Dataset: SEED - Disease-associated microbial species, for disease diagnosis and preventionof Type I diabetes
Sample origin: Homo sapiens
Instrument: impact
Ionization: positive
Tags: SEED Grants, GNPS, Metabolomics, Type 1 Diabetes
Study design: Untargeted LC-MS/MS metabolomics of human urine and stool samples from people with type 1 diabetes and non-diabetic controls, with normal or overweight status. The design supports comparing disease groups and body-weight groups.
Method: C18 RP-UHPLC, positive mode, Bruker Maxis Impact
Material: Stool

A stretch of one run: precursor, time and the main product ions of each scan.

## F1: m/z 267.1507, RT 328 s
picco 81.0688 int. 59
picco 91.0517 int. 99
picco 95.0828 int. 64
picco 98.9831 int. 67
picco 105.0319 int. 69
picco 107.0845 int. 73
picco 121.0968 int. 68
picco 133.0620 int. 179
picco 133.0993 int. 61
picco 135.0064 int. 59
picco 149.0072 int. 60
picco 149.0562 int. 63
picco 187.0267 int. 55
picco 203.0554 int. 61
picco 215.0186 int. 146
picco 249.1416 int. 315
picco 265.1340 int. 120
picco 267.1508 int. 1000

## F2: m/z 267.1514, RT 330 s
picco 81.0689 int. 49
picco 98.9846 int. 69
picco 105.0669 int. 61
picco 107.0815 int. 67
picco 121.0985 int. 43
picco 133.0628 int. 117
picco 144.9838 int. 48
picco 197.0097 int. 77
picco 201.0437 int. 56
picco 209.0571 int. 49
picco 215.0189 int. 166
picco 215.0539 int. 52
picco 217.0728 int. 67
picco 241.0668 int. 44
picco 245.1022 int. 67
picco 249.1416 int. 246
picco 265.1349 int. 77
picco 267.1516 int. 1000

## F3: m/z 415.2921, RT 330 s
picco 121.0982 int. 13
picco 133.0604 int. 16
picco 151.0726 int. 13
picco 227.0577 int. 13
picco 245.0639 int. 27
picco 263.0740 int. 48
picco 335.1831 int. 91
picco 353.1915 int. 127
picco 354.1972 int. 24
picco 357.2722 int. 32
picco 368.3119 int. 28
picco 371.2024 int. 78
picco 372.2049 int. 15
picco 385.1763 int. 18
picco 413.1866 int. 17
picco 413.2230 int. 44
picco 413.2769 int. 88
picco 415.2935 int. 1000

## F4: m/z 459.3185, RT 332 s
picco 133.0985 int. 12
picco 147.1144 int. 13
picco 149.0565 int. 11
picco 151.1067 int. 10
picco 223.1263 int. 8
picco 233.0746 int. 19
picco 245.0647 int. 13
picco 261.0982 int. 11
picco 263.0774 int. 13
picco 369.1934 int. 10
picco 371.2022 int. 10
picco 399.0572 int. 9
picco 415.2658 int. 12
picco 417.0742 int. 13
picco 457.2228 int. 25
picco 457.2542 int. 34
picco 457.3044 int. 113
picco 459.3182 int. 1000

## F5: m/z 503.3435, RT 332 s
picco 149.0565 int. 11
picco 180.0990 int. 13
picco 208.1303 int. 11
picco 233.0723 int. 34
picco 261.1055 int. 58
picco 262.1064 int. 20
picco 263.1578 int. 12
picco 267.1491 int. 12
picco 291.1442 int. 12
picco 317.1655 int. 10
picco 435.1606 int. 15
picco 483.2927 int. 13
picco 487.2780 int. 9
picco 500.2764 int. 10
picco 500.3196 int. 10
picco 501.2781 int. 57
picco 501.3242 int. 87
picco 503.3434 int. 1000

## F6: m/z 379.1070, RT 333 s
picco 93.0661 int. 62
picco 107.0828 int. 51
picco 109.0954 int. 85
picco 147.1138 int. 68
picco 149.0560 int. 78
picco 191.0699 int. 54
picco 227.0539 int. 73
picco 245.0638 int. 71
picco 341.1626 int. 60
picco 358.2763 int. 58
picco 377.1827 int. 140
picco 377.2208 int. 332
picco 377.3068 int. 52
picco 379.1049 int. 1000

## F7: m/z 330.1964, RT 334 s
picco 81.0677 int. 48
picco 93.0680 int. 89
picco 95.0842 int. 71
picco 105.0310 int. 161
picco 105.0673 int. 49
picco 107.0829 int. 50
picco 109.0975 int. 66
picco 125.0923 int. 60
picco 135.1174 int. 65
picco 147.1144 int. 58
picco 149.0567 int. 522
picco 149.0938 int. 48
picco 217.0701 int. 52
picco 245.0662 int. 65
picco 247.0817 int. 55
picco 265.2105 int. 50
picco 328.2532 int. 45
picco 330.1952 int. 1000

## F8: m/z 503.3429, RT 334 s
picco 142.9333 int. 9
picco 149.0939 int. 9
picco 180.0989 int. 16
picco 208.1274 int. 14
picco 233.0732 int. 15
picco 245.0622 int. 11
picco 261.1039 int. 65
picco 262.1043 int. 16
picco 263.0665 int. 9
picco 263.1581 int. 12
picco 267.1550 int. 12
picco 317.1650 int. 8
picco 399.1457 int. 12
picco 417.1526 int. 13
picco 501.1872 int. 9
picco 501.2727 int. 52
picco 501.3253 int. 106
picco 503.3435 int. 1000

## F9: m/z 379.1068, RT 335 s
picco 81.0672 int. 29
picco 105.0309 int. 42
picco 107.0807 int. 28
picco 121.0975 int. 37
picco 149.0576 int. 49
picco 149.0921 int. 29
picco 153.0886 int. 33
picco 159.1096 int. 32
picco 171.0996 int. 26
picco 173.0932 int. 32
picco 227.0542 int. 38
picco 247.0816 int. 46
picco 249.0603 int. 32
picco 263.0777 int. 29
picco 269.0997 int. 28
picco 377.1883 int. 60
picco 377.2213 int. 154
picco 379.1069 int. 1000

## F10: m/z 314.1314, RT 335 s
picco 81.0673 int. 32
picco 83.0847 int. 64
picco 93.0673 int. 39
picco 105.0311 int. 381
picco 125.0941 int. 54
picco 149.0565 int. 1000
picco 150.0604 int. 141
picco 153.0179 int. 36
picco 171.0297 int. 31
picco 189.0380 int. 79
picco 193.0326 int. 38
picco 209.0448 int. 35
picco 213.0377 int. 127
picco 227.0544 int. 130
picco 231.0491 int. 178
picco 245.0654 int. 281
picco 249.0596 int. 129
picco 263.0755 int. 251

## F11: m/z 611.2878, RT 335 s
picco 125.0937 int. 15
picco 189.1081 int. 16
picco 197.0746 int. 25
picco 211.0899 int. 52
picco 213.1068 int. 23
picco 227.1231 int. 51
picco 267.1510 int. 18
picco 337.0982 int. 37
picco 365.1259 int. 25
picco 401.2083 int. 14
picco 423.1883 int. 192
picco 424.1951 int. 44
picco 437.2019 int. 111
picco 438.2079 int. 19
picco 608.3575 int. 14
picco 609.2493 int. 13
picco 609.3077 int. 38
picco 611.2894 int. 1000

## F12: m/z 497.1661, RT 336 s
picco 83.0841 int. 16
picco 89.0578 int. 18
picco 133.0864 int. 15
picco 180.0984 int. 28
picco 208.1293 int. 25
picco 233.0735 int. 134
picco 247.0818 int. 16
picco 251.1175 int. 15
picco 261.1049 int. 134
picco 262.1091 int. 21
picco 283.1642 int. 18
picco 305.0942 int. 17
picco 337.0982 int. 16
picco 381.0861 int. 97
picco 382.0914 int. 20
picco 494.2656 int. 18
picco 495.2794 int. 58
picco 497.1665 int. 1000

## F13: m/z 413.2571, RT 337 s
picco 125.0901 int. 9
picco 159.1144 int. 8
picco 215.1749 int. 9
picco 229.0683 int. 9
picco 245.0631 int. 10
picco 263.0744 int. 15
picco 335.1820 int. 12
picco 336.1814 int. 9
picco 351.1770 int. 9
picco 353.1926 int. 36
picco 355.2557 int. 9
picco 369.1915 int. 12
picco 371.2024 int. 25
picco 373.2205 int. 10
picco 392.7403 int. 9
picco 410.2560 int. 10
picco 411.2282 int. 14
picco 413.2579 int. 1000

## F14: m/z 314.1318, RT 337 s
picco 81.0664 int. 35
picco 95.0481 int. 36
picco 95.0808 int. 32
picco 105.0310 int. 363
picco 107.0838 int. 40
picco 109.0989 int. 36
picco 125.0928 int. 63
picco 149.0568 int. 1000
picco 150.0604 int. 89
picco 189.0393 int. 58
picco 209.0445 int. 60
picco 213.0384 int. 63
picco 227.0551 int. 105
picco 231.0483 int. 170
picco 245.0653 int. 278
picco 246.0655 int. 41
picco 249.0586 int. 93
picco 263.0739 int. 188

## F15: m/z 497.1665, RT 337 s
picco 89.0593 int. 8
picco 109.0972 int. 7
picco 133.0810 int. 7
picco 149.0567 int. 7
picco 157.0828 int. 12
picco 180.0999 int. 9
picco 233.0737 int. 222
picco 234.0771 int. 38
picco 261.1058 int. 36
picco 291.1873 int. 6
picco 305.0930 int. 16
picco 375.1298 int. 7
picco 381.0856 int. 266
picco 382.0894 int. 62
picco 383.0923 int. 11
picco 494.3029 int. 10
picco 495.2765 int. 18
picco 497.1664 int. 1000

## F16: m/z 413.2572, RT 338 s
picco 105.0314 int. 7
picco 161.1277 int. 6
picco 215.1736 int. 7
picco 231.0530 int. 6
picco 245.0663 int. 8
picco 247.0898 int. 6
picco 335.1804 int. 6
picco 351.1747 int. 8
picco 353.1872 int. 12
picco 355.2538 int. 12
picco 369.1845 int. 7
picco 371.2003 int. 12
picco 401.2403 int. 7
picco 401.7487 int. 6
picco 402.2340 int. 7
picco 411.2015 int. 6
picco 411.2510 int. 7
picco 413.2575 int. 1000

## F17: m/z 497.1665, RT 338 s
picco 129.0497 int. 21
picco 157.0798 int. 12
picco 233.0734 int. 239
picco 234.0770 int. 39
picco 261.1034 int. 29
picco 263.0732 int. 7
picco 277.0625 int. 55
picco 278.0637 int. 9
picco 283.1664 int. 8
picco 305.0951 int. 11
picco 381.0857 int. 243
picco 382.0878 int. 47
picco 383.0961 int. 8
picco 448.2347 int. 7
picco 494.2757 int. 10
picco 495.2220 int. 7
picco 495.2820 int. 20
picco 497.1671 int. 1000

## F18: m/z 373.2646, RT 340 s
picco 105.0324 int. 81
picco 105.0676 int. 56
picco 109.0979 int. 73
picco 121.0983 int. 63
picco 123.0788 int. 57
picco 145.0976 int. 164
picco 147.1142 int. 106
picco 149.0552 int. 323
picco 159.1127 int. 85
picco 185.1304 int. 61
picco 201.1581 int. 75
picco 213.1599 int. 98
picco 215.1757 int. 85
picco 309.2491 int. 130
picco 355.2556 int. 64
picco 371.2156 int. 132
picco 371.2690 int. 1000
picco 373.2701 int. 91

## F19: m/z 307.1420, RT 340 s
picco 83.0833 int. 91
picco 107.0838 int. 121
picco 125.0941 int. 127
picco 171.0276 int. 140
picco 189.0391 int. 275
picco 199.0659 int. 123
picco 207.0499 int. 103
picco 209.0450 int. 170
picco 217.0692 int. 167
picco 227.0542 int. 508
picco 235.0803 int. 126
picco 238.2096 int. 117
picco 245.0631 int. 1000
picco 246.0676 int. 158
picco 247.0703 int. 81
picco 263.0743 int. 765
picco 264.0783 int. 100
picco 305.1479 int. 78

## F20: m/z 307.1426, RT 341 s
picco 79.0496 int. 53
picco 97.0981 int. 154
picco 107.0797 int. 49
picco 109.0982 int. 71
picco 125.0923 int. 71
picco 171.0271 int. 120
picco 185.0453 int. 52
picco 189.0384 int. 228
picco 199.0568 int. 81
picco 207.0474 int. 90
picco 209.0423 int. 134
picco 217.0704 int. 173
picco 227.0554 int. 394
picco 235.0865 int. 84
picco 245.0642 int. 1000
picco 246.0699 int. 117
picco 263.0742 int. 463
picco 307.1440 int. 56

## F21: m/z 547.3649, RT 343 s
picco 89.0576 int. 12
picco 97.0997 int. 11
picco 180.0963 int. 11
picco 191.1013 int. 10
picco 233.0727 int. 56
picco 234.0769 int. 13
picco 261.1054 int. 32
picco 307.1453 int. 13
picco 335.1755 int. 14
picco 337.0249 int. 10
picco 337.0968 int. 396
picco 338.1026 int. 87
picco 405.2088 int. 11
picco 489.2480 int. 12
picco 544.3043 int. 13
picco 544.3374 int. 15
picco 545.3479 int. 250
picco 547.3655 int. 1000

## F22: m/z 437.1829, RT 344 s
picco 95.0832 int. 11
picco 119.0825 int. 11
picco 145.0992 int. 5
picco 149.0557 int. 6
picco 201.1467 int. 6
picco 215.0186 int. 6
picco 245.0651 int. 7
picco 247.0788 int. 6
picco 303.1116 int. 20
picco 304.1117 int. 5
picco 351.1753 int. 9
picco 353.1946 int. 12
picco 369.1824 int. 10
picco 371.2014 int. 19
picco 389.2143 int. 9
picco 434.2534 int. 6
picco 435.2617 int. 124
picco 437.1823 int. 1000

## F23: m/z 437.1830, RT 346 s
picco 97.1008 int. 8
picco 119.0833 int. 7
picco 245.0675 int. 6
picco 251.0713 int. 5
picco 259.0852 int. 6
picco 263.0722 int. 7
picco 303.1137 int. 25
picco 351.1773 int. 13
picco 353.1939 int. 13
picco 354.2079 int. 5
picco 369.1871 int. 14
picco 371.2022 int. 24
picco 389.2120 int. 7
picco 417.1820 int. 6
picco 427.2498 int. 6
picco 434.2508 int. 7
picco 435.2609 int. 110
picco 437.1830 int. 1000

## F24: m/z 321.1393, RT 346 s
picco 97.0986 int. 63
picco 107.0811 int. 81
picco 123.1147 int. 55
picco 125.0925 int. 129
picco 155.0281 int. 63
picco 171.0242 int. 60
picco 189.0395 int. 166
picco 207.0463 int. 57
picco 209.0440 int. 171
picco 215.0170 int. 98
picco 227.0540 int. 457
picco 228.0580 int. 55
picco 245.0639 int. 1000
picco 246.0682 int. 121
picco 263.0728 int. 650
picco 264.0767 int. 73
picco 301.0926 int. 76
picco 319.1813 int. 113

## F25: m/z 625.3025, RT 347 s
picco 189.1079 int. 23
picco 211.0881 int. 80
picco 227.1229 int. 52
picco 337.0957 int. 16
picco 351.9499 int. 16
picco 393.9599 int. 20
picco 415.2222 int. 28
picco 437.2033 int. 233
picco 438.2061 int. 71
picco 455.9745 int. 25
picco 475.9795 int. 23
picco 477.9754 int. 47
picco 539.9910 int. 111
picco 540.9955 int. 19
picco 558.0031 int. 40
picco 622.0125 int. 1000
picco 623.0152 int. 245
picco 625.3030 int. 907

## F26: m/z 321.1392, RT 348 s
picco 81.0674 int. 49
picco 97.0984 int. 103
picco 123.1137 int. 62
picco 125.0926 int. 117
picco 171.0298 int. 102
picco 189.0393 int. 217
picco 189.1075 int. 50
picco 197.0070 int. 45
picco 201.0386 int. 84
picco 207.0480 int. 57
picco 209.0468 int. 151
picco 227.0544 int. 439
picco 245.0639 int. 1000
picco 246.0680 int. 125
picco 263.0741 int. 579
picco 264.0763 int. 70
picco 301.0890 int. 47
picco 319.1807 int. 64

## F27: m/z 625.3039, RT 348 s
picco 189.1072 int. 16
picco 211.0890 int. 75
picco 227.1228 int. 63
picco 337.0971 int. 18
picco 415.2229 int. 23
picco 415.9625 int. 16
picco 437.2034 int. 286
picco 438.2068 int. 63
picco 455.9750 int. 21
picco 475.9838 int. 27
picco 477.9800 int. 46
picco 539.9916 int. 103
picco 540.9977 int. 19
picco 558.0027 int. 41
picco 622.0135 int. 918
picco 623.0166 int. 221
picco 623.3240 int. 17
picco 625.3041 int. 1000

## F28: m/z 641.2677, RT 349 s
picco 189.1077 int. 87
picco 227.1235 int. 645
picco 245.0631 int. 89
picco 263.0752 int. 247
picco 301.0896 int. 150
picco 324.1373 int. 85
picco 337.0971 int. 178
picco 397.1447 int. 65
picco 415.1556 int. 119
picco 453.1686 int. 841
picco 454.1733 int. 234
picco 455.1765 int. 64
picco 471.1779 int. 423
picco 472.1796 int. 74
picco 638.3524 int. 69
picco 638.3866 int. 62
picco 639.3227 int. 101
picco 641.2688 int. 1000

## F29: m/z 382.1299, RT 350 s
picco 107.0829 int. 112
picco 109.0964 int. 108
picco 123.1130 int. 196
picco 147.1142 int. 156
picco 176.9947 int. 161
picco 209.0630 int. 140
picco 213.0326 int. 1000
picco 214.0345 int. 105
picco 245.0643 int. 193
picco 259.1676 int. 105
picco 263.0756 int. 131
picco 273.0946 int. 115
picco 335.1421 int. 245
picco 355.1736 int. 256
picco 369.1822 int. 106
picco 379.2781 int. 169
picco 380.2603 int. 106
picco 382.1256 int. 438

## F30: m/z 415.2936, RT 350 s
picco 91.0527 int. 25
picco 95.0828 int. 55
picco 107.0812 int. 31
picco 109.0992 int. 33
picco 119.0802 int. 47
picco 163.0681 int. 26
picco 217.0703 int. 27
picco 229.0722 int. 31
picco 231.0518 int. 50
picco 245.0654 int. 43
picco 247.0791 int. 25
picco 335.1773 int. 32
picco 353.1933 int. 138
picco 354.1924 int. 41
picco 371.2014 int. 146
picco 413.1895 int. 42
picco 413.2784 int. 570
picco 415.2935 int. 1000

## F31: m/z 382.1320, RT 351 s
picco 105.0312 int. 112
picco 116.9960 int. 91
picco 121.0988 int. 91
picco 147.1165 int. 109
picco 159.1136 int. 98
picco 191.0553 int. 106
picco 209.0600 int. 112
picco 213.0334 int. 1000
picco 215.0188 int. 93
picco 243.0947 int. 156
picco 247.0757 int. 91
picco 259.0840 int. 87
picco 285.1269 int. 107
picco 335.1373 int. 181
picco 353.1856 int. 91
picco 355.1685 int. 213
picco 379.2353 int. 155
picco 379.3191 int. 99

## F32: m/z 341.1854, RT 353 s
picco 91.0534 int. 71
picco 93.0687 int. 101
picco 95.0471 int. 111
picco 95.0835 int. 76
picco 105.0305 int. 679
picco 109.0946 int. 86
picco 137.0932 int. 54
picco 154.9339 int. 59
picco 163.0716 int. 673
picco 190.9482 int. 88
picco 243.0818 int. 56
picco 245.0693 int. 65
picco 269.1273 int. 89
picco 285.1222 int. 87
picco 323.1736 int. 63
picco 339.0978 int. 60
picco 339.2449 int. 57
picco 341.1866 int. 1000

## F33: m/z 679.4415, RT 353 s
picco 335.2133 int. 10
picco 337.0966 int. 113
picco 338.0997 int. 32
picco 341.1868 int. 8
picco 363.1116 int. 13
picco 365.1267 int. 178
picco 365.2193 int. 23
picco 366.1301 int. 58
picco 367.1342 int. 11
picco 367.2009 int. 23
picco 369.1877 int. 12
picco 371.2022 int. 10
picco 381.1218 int. 13
picco 389.2089 int. 7
picco 676.3563 int. 9
picco 676.4199 int. 8
picco 677.4211 int. 75
picco 679.4428 int. 1000

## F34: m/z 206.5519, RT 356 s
picco 77.0367 int. 124
picco 84.9581 int. 23
picco 95.0463 int. 195
picco 105.0310 int. 1000
picco 106.0346 int. 54
picco 116.9976 int. 93
picco 150.9797 int. 35
picco 160.9865 int. 272
picco 161.9905 int. 15
picco 165.9895 int. 16
picco 178.9966 int. 510
picco 180.0018 int. 26
picco 182.9913 int. 21
picco 183.9997 int. 66
picco 189.0384 int. 18
picco 197.0067 int. 940
picco 198.0089 int. 52
picco 202.0118 int. 29

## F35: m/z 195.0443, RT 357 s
picco 56.9643 int. 57
picco 77.0349 int. 198
picco 95.0453 int. 198
picco 105.0072 int. 49
picco 105.0313 int. 1000
picco 106.0339 int. 73
picco 116.9949 int. 68
picco 135.0433 int. 55
picco 160.9846 int. 169
picco 178.9960 int. 486
picco 183.9973 int. 66

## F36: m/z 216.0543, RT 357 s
picco 56.9656 int. 25
picco 77.0361 int. 114
picco 95.0465 int. 214
picco 105.0312 int. 1000
picco 106.0338 int. 44
picco 116.9975 int. 59
picco 147.9778 int. 12
picco 160.9868 int. 256
picco 161.9897 int. 16
picco 165.9884 int. 30
picco 178.9967 int. 515
picco 179.9992 int. 19
picco 183.9999 int. 24
picco 197.0074 int. 984
picco 198.0101 int. 34
picco 202.0053 int. 11

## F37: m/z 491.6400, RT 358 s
picco 105.0301 int. 452
picco 106.0335 int. 38
picco 149.0552 int. 686
picco 150.0586 int. 77
picco 160.9865 int. 27
picco 178.9962 int. 54
picco 197.0063 int. 86
picco 215.0164 int. 108
picco 267.0460 int. 77
picco 285.0560 int. 91
picco 334.0865 int. 1000
picco 335.0892 int. 134
picco 345.0543 int. 39
picco 371.0690 int. 150
picco 372.0721 int. 32
picco 389.0787 int. 99
picco 475.0916 int. 354
picco 476.0951 int. 105

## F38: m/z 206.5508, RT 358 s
picco 56.9635 int. 33
picco 77.0352 int. 163
picco 95.0460 int. 160
picco 105.0312 int. 1000
picco 106.0321 int. 51
picco 116.9960 int. 78
picco 147.9755 int. 26
picco 150.9765 int. 24
picco 160.9865 int. 295
picco 165.9885 int. 34
picco 178.9962 int. 588
picco 180.0020 int. 29
picco 197.0059 int. 897
picco 198.0070 int. 44
picco 199.0389 int. 31
picco 201.0024 int. 25

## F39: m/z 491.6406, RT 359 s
picco 105.0301 int. 445
picco 106.0335 int. 39
picco 149.0552 int. 689
picco 150.0587 int. 72
picco 160.9864 int. 29
picco 178.9963 int. 55
picco 197.0065 int. 85
picco 215.0165 int. 112
picco 267.0462 int. 76
picco 285.0560 int. 92
picco 334.0865 int. 1000
picco 335.0891 int. 142
picco 345.0545 int. 39
picco 371.0691 int. 151
picco 372.0729 int. 34
picco 389.0788 int. 97
picco 475.0918 int. 352
picco 476.0954 int. 100

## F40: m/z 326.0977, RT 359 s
picco 77.0353 int. 25
picco 95.0455 int. 40
picco 105.0303 int. 832
picco 106.0335 int. 49
picco 149.0551 int. 1000
picco 150.0583 int. 73
picco 163.0201 int. 18
picco 181.0300 int. 52
picco 199.0389 int. 159
picco 200.0397 int. 29
picco 201.0362 int. 16
picco 207.0450 int. 40
picco 225.0547 int. 100
picco 226.0560 int. 22
picco 251.0694 int. 19
picco 269.0788 int. 17
picco 303.0628 int. 43
picco 311.0693 int. 15

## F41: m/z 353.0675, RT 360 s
picco 100.9902 int. 64
picco 105.0304 int. 1000
picco 107.0849 int. 123
picco 133.0983 int. 109
picco 135.1122 int. 129
picco 147.1143 int. 143
picco 149.0550 int. 565
picco 149.1306 int. 120
picco 159.1116 int. 73
picco 160.9868 int. 116
picco 175.1429 int. 75
picco 178.9944 int. 164
picco 197.0064 int. 364
picco 215.0171 int. 512
picco 267.0471 int. 90
picco 285.0546 int. 205
picco 311.0731 int. 183
picco 351.1996 int. 228

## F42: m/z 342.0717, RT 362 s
picco 77.0353 int. 41
picco 95.0463 int. 74
picco 105.0305 int. 1000
picco 106.0333 int. 78
picco 149.0558 int. 533
picco 150.0586 int. 66
picco 150.9797 int. 235
picco 163.0705 int. 103
picco 164.0749 int. 36
picco 168.9892 int. 80
picco 195.0038 int. 86
picco 212.9783 int. 169
picco 215.0142 int. 61
picco 230.9904 int. 51
picco 238.9920 int. 165
picco 265.0084 int. 47
picco 283.0187 int. 156
picco 340.1022 int. 41

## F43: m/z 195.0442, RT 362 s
picco 77.0374 int. 152
picco 95.0452 int. 273
picco 105.0308 int. 1000
picco 106.0425 int. 59
picco 107.0464 int. 96
picco 116.9957 int. 115
picco 135.0401 int. 176
picco 160.9871 int. 151
picco 178.9978 int. 555
picco 183.9991 int. 81

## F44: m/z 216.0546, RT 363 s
picco 56.9653 int. 37
picco 77.0365 int. 135
picco 95.0463 int. 183
picco 95.0818 int. 13
picco 105.0310 int. 1000
picco 106.0336 int. 40
picco 116.9978 int. 68
picco 147.9792 int. 20
picco 160.9872 int. 231
picco 161.9924 int. 14
picco 165.9861 int. 18
picco 178.9971 int. 597
picco 179.9993 int. 22
picco 184.0013 int. 38
picco 197.0070 int. 978
picco 198.0104 int. 40
picco 199.0116 int. 13
picco 202.0096 int. 17

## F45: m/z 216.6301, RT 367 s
picco 56.9636 int. 28
picco 77.0374 int. 54
picco 95.0463 int. 97
picco 105.0307 int. 592
picco 106.0318 int. 65
picco 116.9995 int. 62
picco 155.0347 int. 28
picco 160.9885 int. 150
picco 167.0329 int. 25
picco 178.9971 int. 353
picco 179.9978 int. 26
picco 189.0382 int. 41
picco 197.0067 int. 678
picco 198.0112 int. 45
picco 203.0541 int. 42
picco 215.0174 int. 1000

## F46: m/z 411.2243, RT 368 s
picco 107.0827 int. 26
picco 133.0587 int. 25
picco 149.0569 int. 26
picco 197.0046 int. 30
picco 211.0570 int. 30
picco 215.0192 int. 46
picco 217.0748 int. 34
picco 227.0497 int. 30
picco 229.0707 int. 32
picco 245.0688 int. 31
picco 247.0791 int. 125
picco 261.0934 int. 55
picco 263.0739 int. 29
picco 369.1869 int. 34
picco 373.2175 int. 48
picco 409.2419 int. 50
picco 409.3359 int. 26
picco 411.2249 int. 1000

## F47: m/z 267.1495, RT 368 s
picco 95.0843 int. 46
picco 105.0338 int. 84
picco 107.0826 int. 45
picco 136.9238 int. 55
picco 154.9401 int. 88
picco 160.9887 int. 64
picco 172.9491 int. 60
picco 178.9971 int. 174
picco 197.0070 int. 254
picco 215.0172 int. 352
picco 249.1402 int. 201
picco 250.1456 int. 52
picco 265.1348 int. 122
picco 267.1487 int. 1000

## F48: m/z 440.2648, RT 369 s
picco 98.9805 int. 52
picco 155.0052 int. 140
picco 180.9852 int. 44
picco 229.0689 int. 46
picco 233.0716 int. 57
picco 247.0790 int. 56
picco 261.0951 int. 75
picco 268.2568 int. 169
picco 299.2503 int. 1000
picco 300.2544 int. 204
picco 337.2005 int. 78
picco 355.2081 int. 239
picco 356.2092 int. 52
picco 371.2016 int. 68
picco 373.2165 int. 748
picco 374.2190 int. 122
picco 391.2263 int. 282
picco 399.0603 int. 50

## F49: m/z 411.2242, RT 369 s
picco 84.0782 int. 150
picco 105.0314 int. 83
picco 107.0817 int. 75
picco 130.0819 int. 85
picco 233.0701 int. 115
picco 243.0853 int. 86
picco 247.0802 int. 159
picco 261.0959 int. 140
picco 337.1963 int. 74
picco 353.1870 int. 81
picco 355.2050 int. 301
picco 356.2097 int. 78
picco 369.1866 int. 87
picco 373.2136 int. 434
picco 391.2243 int. 89
picco 409.2372 int. 102
picco 409.3331 int. 91
picco 411.2227 int. 1000

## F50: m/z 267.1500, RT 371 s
picco 125.0212 int. 60
picco 160.9876 int. 77
picco 162.9981 int. 41
picco 163.0215 int. 57
picco 173.0474 int. 41
picco 178.9961 int. 93
picco 181.0236 int. 41
picco 197.0074 int. 141
picco 215.0182 int. 202
picco 233.0265 int. 53
picco 249.1407 int. 341
picco 265.1313 int. 96
picco 267.1494 int. 1000

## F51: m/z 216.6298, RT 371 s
picco 95.0465 int. 126
picco 105.0311 int. 584
picco 121.0228 int. 111
picco 131.0521 int. 109
picco 133.0139 int. 121
picco 141.0190 int. 120
picco 159.0292 int. 123
picco 160.9881 int. 230
picco 171.0297 int. 219
picco 173.0458 int. 143
picco 178.9971 int. 354
picco 186.1033 int. 113
picco 189.0381 int. 217
picco 197.0057 int. 680
picco 201.0736 int. 113
picco 203.0534 int. 193
picco 215.0168 int. 1000
picco 215.0879 int. 115

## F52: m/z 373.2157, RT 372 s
picco 93.0685 int. 37
picco 105.0310 int. 119
picco 149.0560 int. 1000
picco 150.0620 int. 89
picco 229.0734 int. 45
picco 247.0776 int. 79
picco 261.0947 int. 70
picco 279.2236 int. 37
picco 337.1616 int. 45
picco 355.2050 int. 205
picco 356.2078 int. 38
picco 371.1749 int. 227
picco 371.2675 int. 642
picco 373.2178 int. 333

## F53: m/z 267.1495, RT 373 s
picco 93.0668 int. 81
picco 95.0826 int. 46
picco 154.9357 int. 41
picco 160.9854 int. 44
picco 162.9997 int. 46
picco 178.9951 int. 57
picco 197.0088 int. 164
picco 215.0164 int. 107
picco 249.1404 int. 245
picco 265.1307 int. 57
picco 267.1501 int. 1000

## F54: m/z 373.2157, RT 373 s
picco 81.0672 int. 42
picco 95.0838 int. 66
picco 97.0633 int. 50
picco 105.0300 int. 81
picco 105.0670 int. 55
picco 107.0827 int. 55
picco 149.0557 int. 1000
picco 203.1075 int. 51
picco 215.0529 int. 61
picco 233.0634 int. 61
picco 245.0623 int. 48
picco 249.0600 int. 64
picco 311.1824 int. 42
picco 355.2005 int. 98
picco 371.1757 int. 65
picco 371.2679 int. 764
picco 373.2195 int. 195

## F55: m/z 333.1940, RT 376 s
picco 105.0309 int. 423
picco 109.0990 int. 89
picco 123.1143 int. 56
picco 149.0558 int. 1000
picco 150.0608 int. 124
picco 197.0098 int. 84
picco 211.0664 int. 56
picco 215.0201 int. 130
picco 215.0517 int. 84
picco 229.0712 int. 77
picco 231.0792 int. 56
picco 233.0605 int. 107
picco 245.0644 int. 60
picco 247.0776 int. 245
picco 249.0562 int. 89
picco 250.9313 int. 64
picco 331.1787 int. 62
picco 333.1933 int. 203

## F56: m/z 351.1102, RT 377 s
picco 81.0660 int. 86
picco 147.1149 int. 76
picco 149.0585 int. 94
picco 215.0142 int. 72
picco 215.0515 int. 127
picco 229.0680 int. 112
picco 233.0626 int. 129
picco 247.0797 int. 187
picco 248.0841 int. 57
picco 267.1510 int. 56
picco 276.9997 int. 72
picco 293.1664 int. 72
picco 311.1834 int. 185
picco 325.1613 int. 96
picco 329.1883 int. 117
picco 349.1830 int. 173
picco 349.2317 int. 57
picco 351.1104 int. 1000

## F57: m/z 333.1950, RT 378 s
picco 98.9821 int. 47
picco 105.0303 int. 214
picco 109.0987 int. 71
picco 121.1018 int. 44
picco 145.0960 int. 43
picco 149.0556 int. 1000
picco 150.0589 int. 136
picco 197.0038 int. 79
picco 215.0155 int. 74
picco 229.0714 int. 44
picco 245.0616 int. 53
picco 247.0772 int. 125
picco 249.0620 int. 60
picco 250.9346 int. 68
picco 285.0547 int. 56
picco 331.1884 int. 74
picco 333.1945 int. 244

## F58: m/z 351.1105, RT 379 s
picco 95.0804 int. 31
picco 116.9809 int. 30
picco 165.0892 int. 56
picco 169.0988 int. 33
picco 215.0170 int. 40
picco 233.0720 int. 34
picco 277.1217 int. 29
picco 293.1700 int. 36
picco 298.1003 int. 33
picco 311.1783 int. 113
picco 329.1847 int. 72
picco 333.1917 int. 30
picco 343.1669 int. 29
picco 349.1859 int. 99
picco 351.1104 int. 1000

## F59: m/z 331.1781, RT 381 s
picco 91.0511 int. 60
picco 105.0308 int. 281
picco 106.0347 int. 46
picco 119.0458 int. 222
picco 149.0557 int. 1000
picco 150.0574 int. 94
picco 163.0706 int. 575
picco 164.0741 int. 76
picco 173.0444 int. 47
picco 209.0636 int. 56
picco 215.0189 int. 51
picco 217.0689 int. 40
picco 245.0632 int. 49
picco 311.1847 int. 69
picco 329.1679 int. 60
picco 331.1788 int. 156

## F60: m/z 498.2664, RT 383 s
picco 88.0365 int. 78
picco 95.0824 int. 50
picco 98.9811 int. 115
picco 155.0060 int. 87
picco 173.0174 int. 158
picco 184.0678 int. 163
picco 239.2278 int. 63
picco 261.1013 int. 119
picco 313.2644 int. 1000
picco 314.2685 int. 288
picco 315.2717 int. 42
picco 326.2616 int. 125
picco 337.0999 int. 46
picco 345.1939 int. 40
picco 393.2305 int. 58
picco 437.1909 int. 48
picco 495.3023 int. 80
picco 496.3088 int. 43

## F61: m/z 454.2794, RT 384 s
picco 81.0674 int. 16
picco 95.0824 int. 24
picco 98.9816 int. 19
picco 123.1139 int. 21
picco 155.0063 int. 79
picco 173.0170 int. 26
picco 216.0564 int. 23
picco 239.2308 int. 28
picco 282.2709 int. 162
picco 283.2726 int. 38
picco 313.2652 int. 1000
picco 314.2691 int. 242
picco 315.2730 int. 22
picco 387.1387 int. 15
picco 393.2267 int. 16
picco 405.1505 int. 64
picco 406.1564 int. 25
picco 423.1593 int. 37

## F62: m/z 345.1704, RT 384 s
picco 105.0311 int. 575
picco 106.0337 int. 49
picco 121.0970 int. 45
picco 149.0579 int. 61
picco 163.0709 int. 613
picco 209.0629 int. 86
picco 215.0391 int. 94
picco 233.0466 int. 172
picco 255.2234 int. 74
picco 289.1068 int. 319
picco 343.2065 int. 69
picco 345.1696 int. 1000

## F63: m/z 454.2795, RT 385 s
picco 85.0975 int. 17
picco 98.9810 int. 34
picco 109.0979 int. 47
picco 155.0051 int. 82
picco 173.0179 int. 18
picco 239.2310 int. 29
picco 282.2308 int. 17
picco 282.2719 int. 143
picco 283.2766 int. 20
picco 313.2651 int. 1000
picco 314.2682 int. 226
picco 315.2719 int. 29
picco 387.1385 int. 19
picco 393.2284 int. 26
picco 405.1517 int. 67
picco 423.1588 int. 24
picco 447.1711 int. 20
picco 451.2197 int. 24

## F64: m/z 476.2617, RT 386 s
picco 120.9623 int. 99
picco 176.9876 int. 51
picco 194.9966 int. 101
picco 313.2642 int. 399
picco 314.2662 int. 104
picco 369.1299 int. 98
picco 387.1379 int. 245
picco 388.1443 int. 60
picco 405.1505 int. 742
picco 406.1520 int. 107
picco 407.1494 int. 51
picco 415.2083 int. 105
picco 423.1576 int. 329
picco 424.1616 int. 72
picco 433.2197 int. 1000
picco 434.2231 int. 317
picco 435.2280 int. 63
picco 476.2607 int. 108

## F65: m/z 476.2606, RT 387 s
picco 194.9971 int. 105
picco 313.2638 int. 306
picco 314.2678 int. 58
picco 351.1215 int. 44
picco 353.2577 int. 58
picco 369.1280 int. 99
picco 387.1404 int. 280
picco 388.1486 int. 49
picco 405.1517 int. 747
picco 406.1516 int. 103
picco 407.1536 int. 62
picco 415.2072 int. 126
picco 423.1613 int. 361
picco 424.1620 int. 90
picco 433.2203 int. 1000
picco 434.2212 int. 183
picco 473.3276 int. 42
picco 476.2648 int. 81

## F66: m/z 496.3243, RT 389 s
picco 86.0938 int. 22
picco 95.0829 int. 18
picco 104.1038 int. 234
picco 124.9974 int. 47
picco 163.0730 int. 17
picco 184.0683 int. 1000
picco 185.0719 int. 49
picco 258.1037 int. 28
picco 261.0991 int. 26
picco 313.2655 int. 114
picco 314.2690 int. 33
picco 337.0940 int. 19
picco 405.1488 int. 20
picco 423.1628 int. 35
picco 478.3175 int. 40
picco 479.3127 int. 29
picco 493.3012 int. 32
picco 496.3265 int. 181

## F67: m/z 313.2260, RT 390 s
picco 83.0822 int. 16
picco 95.0813 int. 13
picco 97.0632 int. 13
picco 105.0295 int. 381
picco 106.0357 int. 22
picco 107.0809 int. 11
picco 121.0612 int. 16
picco 125.0555 int. 38
picco 135.0758 int. 13
picco 149.0554 int. 1000
picco 150.0573 int. 78
picco 151.0702 int. 11
picco 197.0038 int. 24
picco 215.0145 int. 20
picco 247.0827 int. 15
picco 311.1862 int. 42
picco 313.2252 int. 106

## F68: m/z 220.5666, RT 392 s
picco 56.9640 int. 35
picco 77.0362 int. 140
picco 95.0461 int. 89
picco 96.0500 int. 29
picco 105.0311 int. 972
picco 106.0340 int. 47
picco 116.9964 int. 73
picco 147.9768 int. 27
picco 150.9806 int. 44
picco 160.9859 int. 245
picco 178.9961 int. 464
picco 179.9993 int. 36
picco 197.0071 int. 704
picco 198.0085 int. 60
picco 202.0086 int. 22
picco 215.0165 int. 1000
picco 216.0172 int. 79
picco 217.0703 int. 23

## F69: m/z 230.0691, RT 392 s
picco 56.9654 int. 11
picco 77.0359 int. 52
picco 95.0460 int. 101
picco 105.0308 int. 702
picco 106.0346 int. 30
picco 116.9963 int. 32
picco 160.9851 int. 144
picco 178.9960 int. 353
picco 179.9990 int. 22
picco 183.9989 int. 24
picco 197.0061 int. 670
picco 198.0092 int. 17
picco 199.0107 int. 12
picco 202.0103 int. 14
picco 215.0163 int. 1000
picco 216.0193 int. 47
picco 217.0176 int. 11

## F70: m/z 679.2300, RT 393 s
picco 337.0944 int. 1000
picco 338.0980 int. 199
picco 339.1000 int. 29
picco 365.1247 int. 572
picco 366.1285 int. 139
picco 367.1322 int. 17

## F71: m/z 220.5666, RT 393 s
picco 56.9617 int. 28
picco 77.0367 int. 42
picco 95.0454 int. 120
picco 105.0305 int. 737
picco 106.0333 int. 52
picco 116.9984 int. 27
picco 160.9868 int. 282
picco 165.9861 int. 30
picco 168.9892 int. 23
picco 178.9962 int. 420
picco 180.0026 int. 30
picco 197.0064 int. 605
picco 198.0108 int. 77
picco 215.0167 int. 1000
picco 216.0185 int. 80
picco 217.0170 int. 28
picco 219.0060 int. 54

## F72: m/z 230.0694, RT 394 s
picco 56.9630 int. 16
picco 77.0365 int. 70
picco 95.0463 int. 128
picco 105.0305 int. 738
picco 106.0363 int. 27
picco 116.9962 int. 38
picco 147.9790 int. 21
picco 160.9863 int. 169
picco 165.9881 int. 10
picco 178.9964 int. 417
picco 183.9986 int. 16
picco 197.0065 int. 740
picco 198.0115 int. 43
picco 215.0162 int. 1000
picco 216.0188 int. 42
picco 217.0166 int. 10

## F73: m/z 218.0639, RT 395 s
picco 56.9627 int. 46
picco 77.0358 int. 141
picco 95.0458 int. 185
picco 105.0317 int. 724
picco 116.9947 int. 49
picco 150.9809 int. 73
picco 160.9863 int. 195
picco 170.9573 int. 44
picco 178.9969 int. 420
picco 179.9968 int. 47
picco 197.0068 int. 629
picco 215.0161 int. 1000
picco 216.0192 int. 42

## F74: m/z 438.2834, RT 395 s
picco 84.0775 int. 35
picco 105.0289 int. 99
picco 155.0056 int. 65
picco 155.0668 int. 65
picco 163.0692 int. 56
picco 197.0045 int. 28
picco 215.0158 int. 27
picco 245.0607 int. 28
picco 266.2764 int. 1000
picco 267.2798 int. 162
picco 284.2866 int. 248
picco 285.2893 int. 64
picco 364.2495 int. 71
picco 371.1540 int. 42
picco 420.2750 int. 62
picco 435.2702 int. 46
picco 436.2602 int. 33
picco 438.2827 int. 102
